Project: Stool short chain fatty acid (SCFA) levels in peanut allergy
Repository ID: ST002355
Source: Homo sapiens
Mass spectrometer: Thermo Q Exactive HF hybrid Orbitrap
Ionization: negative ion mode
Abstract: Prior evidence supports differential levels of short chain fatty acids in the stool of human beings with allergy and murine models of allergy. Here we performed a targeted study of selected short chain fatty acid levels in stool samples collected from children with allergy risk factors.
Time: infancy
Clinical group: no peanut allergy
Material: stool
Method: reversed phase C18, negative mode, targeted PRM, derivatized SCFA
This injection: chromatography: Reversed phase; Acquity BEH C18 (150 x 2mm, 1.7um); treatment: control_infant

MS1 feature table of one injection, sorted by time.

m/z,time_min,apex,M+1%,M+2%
215.034,7.35,2.5e4,-,-
251.090,7.35,2.5e4,-,-
196.884,7.35,2.3e4,-,-
180.088,7.35,2.3e4,-,-
211.047,7.35,2.2e4,-,-
240.074,7.35,2.8e4,-,-
182.988,7.35,2.2e4,-,-
333.132,7.37,3.3e4,-,-
170.943,7.37,1.9e4,-,-
291.085,7.37,2.9e4,-,-
227.057,7.38,3.8e4,-,-
293.116,7.38,3.1e4,-,-
279.085,7.38,2.9e4,-,-
215.077,7.38,2.7e4,-,-
365.148,7.38,2.4e4,-,-
187.098,7.38,2.4e4,-,-
156.049,7.38,2.3e4,-,-
299.101,7.38,2.7e4,-,-
282.100,7.38,2.7e4,-,-
333.122,7.38,2.4e4,-,-
353.148,7.39,3.4e4,-,-
150.030,7.39,3.3e4,-,-
273.074,7.39,3.1e4,-,-
284.115,7.39,2.7e4,-,-
304.914,7.40,2.0e4,-,-
199.804,7.40,3.0e4,-,-
371.901,7.40,2.7e4,-,-
152.924,7.40,2.5e4,-,-
290.101,7.41,3.5e4,-,-
198.936,7.41,2.0e4,-,-
305.137,7.42,2.7e4,-,-
175.098,7.42,2.7e4,-,-
333.122,7.42,2.6e4,-,-
241.882,7.42,2.7e4,-,-
336.122,7.45,3.6e4,-,-
354.132,7.45,3.6e4,-,-
251.069,7.45,3.4e4,-,-
254.068,7.45,3.3e4,-,-
170.035,7.45,3.3e4,-,-
296.100,7.45,3.2e4,-,-
178.025,7.45,3.1e4,-,-
277.094,7.45,3.0e4,-,-
199.083,7.45,2.9e4,-,-
293.116,7.45,2.9e4,-,-
291.111,7.45,2.8e4,-,-
302.137,7.45,2.8e4,-,-
180.088,7.45,2.7e4,-,-
318.121,7.45,2.6e4,-,-
251.090,7.46,2.8e4,-,-
188.067,7.46,2.5e4,-,-
188.933,7.46,2.3e4,-,-
167.020,7.46,2.3e4,-,-
182.093,7.46,2.6e4,-,-
206.972,7.46,2.2e4,-,-
238.931,7.47,2.1e4,-,-
185.058,7.48,2.9e4,-,-
246.942,7.48,2.2e4,-,-
249.063,7.48,2.6e4,-,-
199.039,7.48,2.6e4,-,-
367.127,7.48,2.5e4,-,-
378.143,7.48,2.4e4,-,-
163.025,7.49,3.6e4,-,-
241.050,7.49,3.1e4,-,-
310.142,7.49,2.9e4,-,-
260.044,7.49,2.5e4,-,-
321.132,7.49,2.5e4,-,-
365.148,7.49,2.4e4,-,-
174.030,7.49,4.5e4,-,-
300.110,7.49,2.7e4,-,-
232.120,7.49,2.7e4,-,-
366.143,7.49,2.4e4,-,-
281.089,7.49,2.1e4,-,-
316.948,7.50,3.1e4,-,-
180.957,7.50,2.2e4,-,-
178.948,7.51,3.3e4,-,-
188.067,7.51,3.1e4,-,-
302.137,7.51,2.2e4,-,-
199.804,7.51,2.2e4,-,-
332.111,7.52,2.8e4,-,-
199.083,7.53,2.6e4,-,-
167.036,7.53,3.9e4,-,-
354.132,7.53,3.7e4,-,-
273.074,7.53,3.4e4,-,-
216.077,7.53,3.2e4,-,-
205.092,7.53,3.2e4,-,-
180.088,7.53,2.9e4,-,-
310.142,7.53,2.9e4,-,-
318.121,7.54,2.2e4,-,-
344.111,7.54,2.7e4,-,-
210.063,7.54,2.6e4,-,-
291.007,7.54,2.2e4,-,-
233.087,7.55,3.6e4,-,-
186.044,7.55,2.8e4,-,-
205.937,7.55,2.8e4,-,-
175.098,7.57,2.9e4,-,-
320.126,7.58,2.3e4,-,-
218.057,7.58,3.5e4,-,-
191.076,7.58,3.0e4,-,-
233.115,7.58,2.9e4,-,-
236.094,7.58,2.7e4,-,-
